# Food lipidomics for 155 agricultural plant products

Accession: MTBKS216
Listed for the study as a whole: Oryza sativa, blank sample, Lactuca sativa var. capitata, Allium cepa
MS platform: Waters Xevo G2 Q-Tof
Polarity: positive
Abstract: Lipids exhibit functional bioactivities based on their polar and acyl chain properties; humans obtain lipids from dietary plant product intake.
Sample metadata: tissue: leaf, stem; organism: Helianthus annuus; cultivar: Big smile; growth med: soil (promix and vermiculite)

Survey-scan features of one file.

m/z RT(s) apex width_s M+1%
616.392 109 3.9e2 4 -
672.421 109 8.5e2 2 -
532.360 109 8.3e2 1 -
546.388 109 7.5e2 3 -
468.405 109 3.3e2 4 -
1000.055 110 7.2e2 4 -
1331.747 110 6.9e2 2 -
468.382 110 5.7e2 4 -
1332.422 110 5.5e2 3 -
872.541 110 5.0e2 3 -
831.489 110 4.7e2 7 -
1000.554 110 4.0e2 2 -
714.503 110 3.4e2 5 -
999.317 111 1.5e3 4 -
998.823 111 7.0e2 3 -
1332.087 111 6.1e2 3 21
424.362 111 5.6e2 3 -
561.372 111 4.7e2 2 -
994.825 111 3.7e2 3 -
1002.591 111 3.3e2 2 -
999.305 111 1.4e3 4 71
300.289 111 4.2e2 6 -
746.419 111 1.2e3 2 -
616.416 111 6.0e2 8 -
144.982 111 4.8e2 2 -
147.932 112 8.2e2 11 -
763.415 112 7.9e2 5 -
615.240 112 7.8e2 2 -
759.454 112 6.0e2 2 -
995.068 112 4.0e2 2 -
782.503 112 3.9e2 3 -
852.403 112 3.8e2 4 -
367.283 112 8.4e2 4 -
999.054 112 7.4e2 2 190
619.421 112 6.7e2 2 -
614.232 112 6.4e2 3 -
583.413 112 5.5e2 10 -
149.023 112 4.3e2 7 -
585.427 112 4.1e2 9 -
539.316 112 1.6e3 2 -
